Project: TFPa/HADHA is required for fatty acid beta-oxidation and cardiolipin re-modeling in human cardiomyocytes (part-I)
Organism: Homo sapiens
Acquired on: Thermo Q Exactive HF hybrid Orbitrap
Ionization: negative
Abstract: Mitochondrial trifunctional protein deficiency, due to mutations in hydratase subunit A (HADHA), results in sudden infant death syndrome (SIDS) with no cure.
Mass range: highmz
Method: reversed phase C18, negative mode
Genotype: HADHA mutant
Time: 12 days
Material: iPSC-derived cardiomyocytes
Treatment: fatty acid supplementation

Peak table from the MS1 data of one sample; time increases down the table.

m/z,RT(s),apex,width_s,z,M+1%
1476.9204,490,6.7e4,2,1,66
1637.9338,490,5.7e4,2,-,-
1701.9363,490,5.5e4,4,-,-
1631.9093,490,5.1e4,2,-,-
1477.4282,490,4.7e4,2,2,94
1459.9428,490,4.3e4,4,-,-
1523.9986,490,3.9e4,2,-,-
1432.9385,490,1.4e5,2,-,-
1610.9085,490,1.3e5,4,-,-
1629.9364,490,8.7e4,6,-,-
1762.2192,490,4.3e4,2,1,165
1568.9297,490,8.7e4,6,-,-
1565.9040,490,8.6e4,6,1,45
1569.8811,490,7.2e4,3,1,115
1563.8989,490,7.0e4,5,-,-
1450.7600,490,6.1e4,2,-,-
1523.8930,490,5.5e4,1,-,-
1420.9415,490,5.0e4,1,-,-
1383.9349,490,4.7e4,1,-,-
1606.9246,490,4.1e4,1,-,-
1434.9064,490,2.0e4,1,-,-
1447.6891,491,1.3e5,5,-,-
1573.9340,491,1.3e5,5,1,80
1468.9439,491,1.0e5,4,-,-
1614.9132,491,1.0e5,4,-,-
1636.9365,491,8.8e4,10,-,-
1449.3039,491,6.6e4,2,-,-
1649.9145,491,6.1e4,2,-,-
1476.4226,491,5.3e4,4,-,-
1390.8925,491,2.5e4,1,-,-
1597.9756,491,5.2e4,2,-,-
1450.1886,491,8.9e4,1,-,-
1605.9022,491,4.5e4,4,-,-
1455.9822,491,3.7e4,1,-,-
1566.9211,491,3.1e4,2,-,-
1507.9170,491,2.8e4,2,-,-
1587.8640,492,6.3e4,3,-,-
1696.9268,492,4.1e4,6,-,-
1559.9190,492,3.7e4,2,1,73
1622.9466,492,3.3e4,2,-,-
